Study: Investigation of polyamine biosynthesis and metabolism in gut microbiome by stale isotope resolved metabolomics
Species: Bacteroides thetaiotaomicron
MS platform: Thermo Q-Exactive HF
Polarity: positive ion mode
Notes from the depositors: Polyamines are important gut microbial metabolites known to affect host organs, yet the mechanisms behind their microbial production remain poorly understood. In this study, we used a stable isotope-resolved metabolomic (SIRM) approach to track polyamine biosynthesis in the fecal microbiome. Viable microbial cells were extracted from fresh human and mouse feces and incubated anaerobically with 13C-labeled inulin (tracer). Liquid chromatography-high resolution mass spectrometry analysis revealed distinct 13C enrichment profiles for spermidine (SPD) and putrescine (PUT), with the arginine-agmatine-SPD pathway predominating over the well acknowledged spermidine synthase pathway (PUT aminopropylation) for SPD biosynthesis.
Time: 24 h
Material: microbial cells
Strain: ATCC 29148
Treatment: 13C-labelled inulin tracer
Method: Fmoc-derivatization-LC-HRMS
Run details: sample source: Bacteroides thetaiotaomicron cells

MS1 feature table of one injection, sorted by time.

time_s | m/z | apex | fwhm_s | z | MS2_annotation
524 | 713.217 | 1.6e7 | 15 | - |
525 | 351.170 | 3.2e7 | 9 | 1 | C21H23N2O3+
528 | 381.217 | 5.2e7 | 9 | 1 | C23H29N2O3+
528 | 357.112 | 2.5e7 | 21 | 2 |
528 | 403.199 | 1.9e7 | 8 | 1 |
528 | 185.129 | 7.2e6 | 9 | 1 |
530 | 209.060 | 1.8e7 | 30 | 2 |
533 | 197.060 | 7.3e7 | 9 | 1 | C13H9O2+
533 | 218.065 | 1.9e7 | 25 | 2 |
535 | 329.222 | 1.1e7 | 8 | - | C20H29N2O2+
535 | 437.207 | 1.3e7 | 10 | - | C25H29N2O5+
538 | 358.368 | 1.7e8 | 9 | 1 | C22H48NO2+
538 | 285.583 | 1.1e7 | 9 | 2 |
539 | 402.394 | 1.5e7 | 10 | 1 |
540 | 195.081 | 4.3e7 | 9 | 1 |
540 | 239.070 | 1.1e7 | 8 | 1 | C15H11O3+
540 | 167.049 | 8.3e6 | 11 | 2 |
541 | 376.259 | 1.1e7 | 10 | 1 |
543 | 114.055 | 8.6e6 | 5 | - |
544 | 99.532 | 9.3e6 | 16 | - |
544 | 111.039 | 7.3e6 | 6 | - |
546 | 439.357 | 9.4e6 | 9 | 1 |
547 | 372.126 | 5.4e7 | 9 | 1 | C20H22NO4S+
547 | 150.058 | 2.5e7 | 9 | 1 |
549 | 440.410 | 4.0e7 | 10 | 1 |
550 | 99.532 | 9.9e6 | 37 | - |
550 | 90.526 | 9.7e6 | 52 | - |
553 | 415.211 | 5.9e7 | 12 | - |
555 | 194.118 | 3.3e7 | 9 | 1 |
556 | 416.215 | 1.6e7 | 12 | 1 |
556 | 118.086 | 9.2e6 | 13 | - |
557 | 233.060 | 1.1e7 | 6 | 2 |
557 | 432.238 | 8.5e6 | 12 | - |
557 | 453.167 | 1.1e7 | 7 | 1 |
558 | 122.068 | 1.1e7 | 3 | - |
559 | 437.193 | 1.8e7 | 6 | 1 |
560 | 181.065 | 1.5e7 | 11 | - |
561 | 249.087 | 2.7e7 | 12 | - |
561 | 103.055 | 3.0e7 | 3 | - |
563 | 427.165 | 7.4e8 | 11 | 1 | C26H22N2O4 [M+H]+
563 | 188.071 | 5.5e7 | 11 | 1 |
563 | 205.097 | 3.9e7 | 11 | 1 | Tryptophan, C11H12N2O2 [M+H]+
563 | 449.147 | 2.5e7 | 12 | 1 |
563 | 178.078 | 2.2e7 | 11 | - |
563 | 159.092 | 9.5e6 | 9 | - |
563 | 362.166 | 8.3e6 | 11 | 1 |
563 | 91.055 | 2.7e7 | 5 | 1 |
564 | 360.159 | 2.5e8 | 11 | 1 | C23H22NO3+
564 | 719.311 | 2.4e8 | 9 | 1 |
564 | 103.055 | 3.6e7 | 10 | 1 |
564 | 130.065 | 1.1e7 | 10 | 1 | C9H8N+
565 | 121.065 | 7.4e8 | 11 | 1 | C8H9O+
565 | 179.085 | 6.2e8 | 12 | 1 |
565 | 182.081 | 3.9e8 | 11 | 1 | C9H12NO3+
565 | 164.071 | 4.2e7 | 11 | 1 | C9H10NO2+
565 | 118.065 | 4.2e7 | 8 | 1 |
565 | 93.070 | 1.3e7 | 8 | 1 |
565 | 316.170 | 7.2e6 | 11 | 1 | C22H22NO+
567 | 118.066 | 2.4e7 | 5 | - |
568 | 382.141 | 6.0e7 | 16 | 1 |
568 | 451.223 | 4.7e7 | 11 | 1 |
568 | 485.207 | 1.8e7 | 6 | 1 |
568 | 398.115 | 1.7e7 | 15 | 1 |
568 | 473.205 | 9.2e6 | 16 | - | C26H30N2NaO5+
568 | 558.709 | 8.8e6 | 14 | 2 |
570 | 144.982 | 8.4e6 | 85 | - |
572 | 118.065 | 1.7e7 | 5 | - |
572 | 91.055 | 1.1e7 | 2 | - |
572 | 379.635 | 8.5e6 | 18 | 2 |
574 | 220.070 | 2.0e7 | 21 | 2 |
574 | 379.133 | 1.5e7 | 19 | 1 |
574 | 208.562 | 1.3e7 | 21 | - |
574 | 91.055 | 8.8e6 | 16 | - |
582 | 747.306 | 2.4e7 | 10 | 1 |
582 | 121.084 | 2.2e7 | 2 | - |
583 | 103.055 | 2.7e7 | 6 | 1 |
583 | 213.554 | 1.7e7 | 28 | 2 |
584 | 166.086 | 4.3e8 | 10 | 1 | C9H12NO2+
584 | 120.081 | 3.0e8 | 9 | 1 | C8H10N+
584 | 775.301 | 2.5e7 | 7 | 1 |
584 | 388.154 | 1.3e8 | 10 | 1 |
584 | 410.136 | 1.0e8 | 10 | 1 |
584 | 344.165 | 2.9e7 | 10 | - | C23H22NO2+
584 | 397.155 | 2.7e7 | 6 | 1 |
584 | 426.110 | 2.6e7 | 12 | 1 |
584 | 118.065 | 1.8e7 | 12 | - |
584 | 794.274 | 1.4e7 | 9 | 2 |
584 | 405.181 | 1.2e7 | 11 | 1 |
584 | 407.128 | 1.1e7 | 17 | 1 |
584 | 600.701 | 9.8e6 | 10 | 2 |
584 | 146.060 | 9.5e6 | 10 | 1 | C9H8NO+
584 | 132.102 | 8.9e6 | 3 | - |
586 | 118.066 | 1.5e7 | 3 | - |
589 | 132.102 | 1.2e7 | 3 | - |
590 | 402.218 | 1.3e7 | 8 | 1 |
590 | 354.170 | 8.0e6 | 12 | 1 | C21H24NO4+
590 | 376.152 | 7.6e6 | 11 | 1 |
591 | 132.102 | 1.5e7 | 9 | 1 |
591 | 234.068 | 8.4e6 | 28 | - |
596 | 468.441 | 2.8e7 | 9 | 1 |
